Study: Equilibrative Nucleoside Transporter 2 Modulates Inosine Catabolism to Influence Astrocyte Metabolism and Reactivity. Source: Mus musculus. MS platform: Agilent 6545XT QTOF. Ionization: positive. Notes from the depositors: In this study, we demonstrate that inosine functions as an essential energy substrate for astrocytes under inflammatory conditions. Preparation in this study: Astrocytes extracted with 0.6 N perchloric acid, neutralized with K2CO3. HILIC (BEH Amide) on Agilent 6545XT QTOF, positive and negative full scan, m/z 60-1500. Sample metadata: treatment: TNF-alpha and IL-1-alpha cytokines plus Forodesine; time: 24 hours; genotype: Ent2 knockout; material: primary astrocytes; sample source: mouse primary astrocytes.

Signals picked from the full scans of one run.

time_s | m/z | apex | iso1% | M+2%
377 | 218.859 | 2.8e2 | - | -
377 | 142.142 | 2.6e2 | - | -
377 | 108.080 | 3.0e2 | - | -
378 | 941.786 | 3.8e2 | - | -
378 | 165.054 | 3.0e2 | - | -
378 | 212.851 | 2.7e2 | - | -
378 | 100.075 | 3.8e2 | - | -
378 | 251.982 | 2.5e2 | - | -
380 | 521.945 | 8.0e2 | - | -
380 | 107.086 | 3.0e2 | - | -
381 | 505.971 | 1.0e3 | - | -
381 | 543.927 | 5.5e2 | - | -
382 | 95.024 | 7.2e2 | - | -
382 | 132.076 | 5.3e2 | - | -
382 | 105.954 | 4.9e2 | - | -
383 | 109.064 | 4.0e2 | - | -
383 | 629.243 | 6.2e2 | - | -
383 | 429.239 | 2.7e2 | - | -
384 | 301.152 | 9.6e2 | - | -
384 | 156.149 | 5.0e2 | - | -
384 | 124.086 | 3.5e2 | - | -
385 | 130.142 | 5.0e2 | - | -
385 | 113.115 | 2.6e2 | - | -
386 | 218.859 | 3.1e2 | - | -
386 | 125.071 | 3.0e2 | - | -
386 | 437.097 | 2.5e2 | - | -
386 | 109.076 | 4.1e2 | - | -
386 | 147.169 | 3.4e2 | - | -
386 | 142.142 | 2.8e2 | - | -
387 | 123.055 | 3.3e2 | - | -
387 | 155.070 | 3.7e2 | - | -
387 | 158.092 | 3.6e2 | - | -
388 | 153.091 | 3.4e2 | - | -
388 | 147.113 | 1.2e3 | - | -
388 | 545.977 | 1.1e3 | - | -
388 | 583.932 | 5.9e2 | - | -
389 | 98.975 | 1.5e3 | - | -
389 | 111.080 | 5.0e2 | - | -
389 | 188.116 | 4.6e2 | - | -
389 | 561.951 | 1.0e3 | - | -
389 | 258.110 | 4.2e2 | - | -
389 | 112.076 | 3.9e2 | - | -
390 | 567.959 | 3.6e2 | - | -
390 | 165.054 | 3.4e2 | - | -
390 | 67.055 | 2.5e2 | - | -
391 | 182.079 | 5.8e2 | - | -
391 | 246.155 | 1.5e3 | - | -
391 | 140.056 | 5.2e2 | - | -
391 | 123.116 | 2.6e2 | - | -
391 | 200.094 | 2.6e2 | - | -
392 | 144.138 | 4.9e2 | - | -
392 | 359.122 | 2.5e2 | - | -
392 | 437.096 | 2.5e2 | - | -
393 | 153.138 | 4.4e2 | - | -
393 | 79.054 | 3.6e2 | - | -
394 | 463.316 | 2.6e2 | - | -
395 | 196.877 | 6.0e2 | - | -
395 | 113.046 | 5.6e2 | - | -
395 | 112.076 | 4.6e2 | - | -
395 | 121.064 | 2.8e2 | - | -
396 | 180.904 | 5.0e2 | - | -
396 | 429.239 | 3.2e2 | - | -
397 | 112.061 | 3.6e2 | - | -
397 | 218.859 | 2.6e2 | - | -
397 | 109.101 | 3.8e2 | - | -
397 | 251.981 | 2.8e2 | - | -
398 | 122.096 | 3.1e2 | - | -
398 | 320.218 | 2.9e2 | - | -
398 | 171.149 | 1.4e3 | - | -
398 | 100.075 | 8.3e2 | - | -
399 | 142.142 | 4.4e2 | - | -
399 | 152.070 | 3.4e2 | - | -
400 | 240.170 | 5.7e2 | - | -
400 | 437.097 | 2.9e2 | - | -
400 | 153.091 | 2.9e2 | - | -
402 | 109.076 | 4.3e2 | - | -
402 | 125.071 | 3.2e2 | - | -
402 | 105.953 | 3.5e2 | - | -
402 | 123.117 | 2.8e2 | - | -
403 | 130.142 | 6.9e2 | - | -
404 | 129.102 | 6.4e2 | - | -
404 | 99.099 | 4.2e2 | - | -
404 | 112.076 | 3.3e2 | - | -
405 | 147.113 | 9.7e2 | - | -
405 | 176.875 | 4.5e2 | - | -
405 | 165.054 | 3.6e2 | - | -
405 | 153.091 | 2.9e2 | - | -
406 | 123.055 | 2.8e2 | - | -
407 | 127.074 | 2.8e2 | - | -
408 | 399.346 | 4.7e2 | - | -
409 | 55.054 | 6.0e2 | - | -
409 | 111.080 | 5.8e2 | - | -
410 | 434.261 | 3.5e2 | - | -
410 | 113.115 | 4.9e2 | - | -
411 | 122.096 | 2.6e2 | - | -
411 | 183.105 | 3.0e2 | - | -
412 | 138.066 | 6.2e2 | - | -
412 | 172.181 | 3.3e2 | - | -
412 | 91.054 | 5.0e2 | - | -
413 | 56.049 | 3.6e2 | - | -
413 | 142.142 | 3.8e2 | - | -
414 | 137.097 | 2.9e2 | - | -
415 | 250.986 | 2.5e2 | - | -
415 | 121.064 | 2.4e2 | - | -
415 | 82.065 | 9.3e2 | - | -
415 | 325.160 | 5.0e2 | - | -
415 | 129.102 | 3.7e2 | - | -
417 | 130.159 | 4.1e2 | - | -
417 | 152.070 | 3.0e2 | - | -
418 | 310.186 | 4.4e2 | - | -
418 | 111.080 | 4.5e2 | - | -
418 | 528.250 | 3.5e2 | - | -
419 | 125.071 | 2.8e2 | - | -
419 | 231.189 | 9.4e2 | - | -
419 | 172.181 | 3.0e2 | - | -
419 | 157.169 | 3.0e2 | - | -
419 | 155.069 | 2.8e2 | - | -
420 | 100.075 | 1.2e3 | - | -
420 | 117.102 | 1.2e3 | - | -
420 | 109.064 | 4.4e2 | - | -
420 | 725.004 | 3.8e2 | 117 | -
420 | 139.075 | 3.7e2 | - | -
420 | 262.128 | 3.6e2 | - | -
420 | 187.144 | 6.2e2 | - | -
420 | 90.110 | 3.1e2 | - | -
421 | 143.089 | 4.6e2 | - | -
421 | 375.097 | 3.3e2 | - | -
423 | 143.154 | 4.7e2 | - | -
423 | 790.157 | 2.9e2 | - | -
424 | 199.132 | 3.1e2 | - | -
426 | 160.901 | 1.1e3 | - | -
426 | 128.125 | 3.1e2 | - | -
426 | 203.222 | 1.1e3 | - | -
426 | 195.138 | 3.2e2 | - | -
426 | 221.124 | 2.9e2 | - | -
427 | 129.102 | 3.4e2 | - | -
427 | 155.069 | 2.7e2 | - | -
427 | 251.982 | 2.6e2 | - | -
428 | 96.080 | 8.1e2 | - | -
428 | 127.074 | 4.1e2 | - | -
428 | 437.097 | 3.0e2 | - | -
429 | 244.147 | 1.0e3 | - | -
429 | 159.168 | 8.9e2 | - | -
429 | 174.077 | 4.2e2 | - | -
429 | 250.987 | 3.2e2 | - | -
430 | 216.226 | 1.2e3 | - | -
430 | 198.196 | 7.8e2 | - | -
430 | 153.091 | 3.2e2 | - | -
430 | 196.877 | 3.0e2 | - | -
431 | 291.184 | 6.6e2 | - | -
431 | 179.129 | 4.5e2 | - | -
431 | 726.365 | 4.3e2 | - | -
431 | 726.651 | 4.1e2 | - | -
431 | 847.422 | 4.0e2 | - | -
431 | 165.054 | 2.7e2 | - | -
431 | 142.032 | 1.1e3 | - | -
431 | 230.132 | 6.7e2 | - | -
431 | 726.508 | 5.0e2 | - | -
431 | 90.110 | 3.6e2 | - | -
431 | 847.256 | 3.5e2 | - | -
431 | 183.101 | 3.3e2 | - | -
431 | 164.929 | 3.1e2 | - | -
431 | 85.065 | 2.5e2 | - | -
432 | 109.064 | 3.8e2 | - | -
432 | 137.097 | 3.4e2 | - | -
432 | 129.102 | 3.2e2 | - | -
432 | 152.070 | 2.7e2 | - | -
433 | 263.171 | 8.7e2 | - | -
433 | 239.114 | 5.3e2 | - | -
433 | 218.185 | 3.1e2 | - | -
434 | 79.054 | 4.1e2 | - | -
434 | 180.997 | 2.7e2 | - | -
435 | 158.117 | 4.4e2 | - | -
435 | 128.070 | 3.0e2 | - | -
435 | 299.190 | 5.4e2 | - | -
435 | 122.096 | 3.1e2 | - | -
436 | 55.054 | 4.3e2 | - | -
437 | 84.045 | 2.6e2 | - | -
437 | 359.123 | 2.8e2 | - | -
438 | 227.186 | 5.6e2 | - | -
440 | 139.051 | 3.9e2 | - | -
441 | 212.095 | 3.6e2 | - | -
442 | 250.987 | 3.6e2 | - | -
443 | 172.181 | 3.4e2 | - | -
443 | 103.086 | 6.1e2 | - | -
443 | 139.075 | 3.3e2 | - | -
443 | 128.070 | 2.7e2 | - | -
444 | 79.054 | 3.0e2 | - | -
444 | 84.045 | 2.9e2 | - | -
444 | 125.071 | 4.2e2 | - | -
444 | 153.138 | 4.1e2 | - | -
445 | 232.165 | 3.9e2 | - | -
446 | 180.998 | 2.8e2 | - | -
446 | 617.949 | 5.4e2 | - | -
446 | 109.101 | 4.8e2 | - | -
447 | 823.428 | 7.0e2 | 68 | -
447 | 706.227 | 6.9e2 | - | -
447 | 823.762 | 4.6e2 | - | -
447 | 823.593 | 4.1e2 | 114 | -
447 | 437.096 | 3.7e2 | - | -
